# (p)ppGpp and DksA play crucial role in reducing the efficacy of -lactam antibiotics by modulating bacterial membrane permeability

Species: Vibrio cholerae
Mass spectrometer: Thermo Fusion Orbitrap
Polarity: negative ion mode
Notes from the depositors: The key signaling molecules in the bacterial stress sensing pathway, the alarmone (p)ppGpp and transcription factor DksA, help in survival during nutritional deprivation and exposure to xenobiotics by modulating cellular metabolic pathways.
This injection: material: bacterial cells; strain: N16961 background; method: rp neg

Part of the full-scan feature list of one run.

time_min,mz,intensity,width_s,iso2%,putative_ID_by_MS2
11.22,690.5083,6.6e5,16,10,PE 32:0; C37H74NO8P [M-H]-
11.22,714.5082,5.0e5,18,9,PE 34:2; C39H74NO8P [M-H]-
11.22,728.5238,1.8e5,16,9,PE 35:2; C40H76NO8P [M-H]-
11.22,747.5095,1.2e5,64,-,
11.22,546.2816,1.0e5,7,-,
11.22,645.4505,6.5e4,37,-,PA 32:1; C35H67O8P [M-H]-
11.22,787.4747,6.1e4,16,-,
11.22,773.5342,4.4e4,25,-,
11.22,82.9717,4.2e4,405,-,
11.22,349.2418,4.0e4,11,-,
11.22,758.4960,3.9e4,14,-,
11.25,693.4713,5.5e5,50,9,
11.25,297.2437,1.1e5,7,-,
11.25,733.5031,3.7e4,27,-,
11.28,271.2281,4.4e4,9,-,
11.31,634.4456,1.8e5,14,7,PE 28:0; C33H66NO8P [M-H]-
11.34,409.2362,9.0e4,9,-,
11.37,337.2057,6.2e5,9,-,
11.43,483.2730,1.3e6,9,4,LPG 16:0; C22H45O9P [M-H]-
11.43,353.2158,3.7e4,55,-,
11.46,339.2001,7.9e6,18,4,
11.49,351.2905,1.5e5,9,-,C22H39O3-
11.49,492.3098,5.5e4,7,-,
11.52,443.2477,4.7e4,9,-,
11.58,688.4927,7.8e6,36,9,
11.58,381.2318,2.3e5,11,5,
11.66,509.2886,9.2e5,9,4,
11.66,115.9205,5.1e5,68,-,
11.66,130.9440,3.2e5,68,-,
11.66,100.9334,2.9e5,68,-,
11.66,209.0043,4.0e4,99,-,
11.66,101.9336,3.6e4,64,-,
11.69,132.9233,8.4e4,69,-,
11.69,375.2753,7.6e4,7,8,
11.72,425.2581,9.9e4,11,-,
11.72,226.9949,5.6e4,101,-,C5H2F7O2-
11.75,717.4715,3.3e5,50,-,PG 32:2; C38H71O10P [M-H]-
11.75,751.4884,5.5e4,37,11,
11.78,756.4800,2.9e5,43,9,
11.78,818.4507,1.1e5,16,11,
11.78,130.9924,4.1e4,107,-,
11.82,194.9886,5.1e4,83,-,
11.82,68.9955,5.0e4,135,-,
11.82,176.9980,4.8e4,103,-,
11.82,144.9917,4.0e4,83,-,
11.87,714.5083,1.8e6,20,11,PE 34:2; C39H74NO8P [M-H]-
11.87,787.4750,5.1e4,20,-,
11.87,702.5085,4.7e4,52,-,
11.87,844.4664,3.8e4,14,-,
11.87,824.4678,3.8e4,21,25,
11.87,886.4381,3.7e4,18,-,
11.90,174.9560,1.3e6,37,1,
11.90,782.4958,1.1e5,18,10,C40H74NNaO10P-
11.90,110.9756,7.8e4,64,-,
11.90,146.9612,7.2e4,36,-,
11.90,116.9207,6.1e4,68,-,
11.96,304.9142,1.2e5,25,-,
11.96,372.9016,6.2e4,25,-,
11.96,160.8419,5.4e4,18,-,
11.96,162.8390,5.2e4,18,-,
11.96,321.2107,4.5e4,14,-,
11.96,144.9233,4.4e4,68,-,
11.99,164.9272,1.0e5,36,-,
11.99,180.8620,6.2e4,18,-,
11.99,178.8650,5.3e4,18,-,
11.99,134.8751,5.0e4,16,-,
12.02,170.8332,3.5e5,14,51,
12.02,242.9437,3.0e5,37,2,
12.02,168.8362,2.5e5,14,-,
12.02,174.8289,8.5e4,14,-,
12.02,136.8721,5.8e4,16,-,
12.02,440.8892,5.4e4,25,-,
12.02,197.8522,4.5e4,14,-,
12.02,232.9148,4.2e4,29,-,
12.02,174.8271,4.0e4,14,53,
12.02,288.9367,3.7e4,30,-,
12.02,154.9327,3.7e4,34,-,
12.05,191.9462,1.5e5,36,-,
12.05,310.9312,1.3e5,36,-,
12.05,259.9338,7.0e4,32,-,
12.05,327.9213,4.0e4,36,-,
12.05,198.9227,3.8e4,30,-,
12.08,446.9061,5.1e4,39,-,
12.08,508.8765,3.8e4,27,-,
12.11,119.9468,9.8e4,76,-,
12.14,378.9187,1.1e5,34,-,
12.14,226.9660,5.6e4,53,-,
12.14,395.9088,4.1e4,34,-,
12.17,238.9318,3.8e4,52,-,
12.23,306.9193,3.7e4,44,-,
12.23,514.8935,3.7e4,36,-,
12.26,128.9594,4.7e4,27,-,
12.32,248.9606,1.5e5,60,-,
12.35,316.9481,8.9e4,59,-,
12.35,384.9356,4.5e4,53,-,
12.35,333.9383,3.8e4,69,-,
12.38,180.9732,1.8e5,64,-,
12.38,128.9594,5.0e4,34,-,
12.47,230.9559,4.9e4,51,-,
12.47,132.8677,4.7e4,11,-,
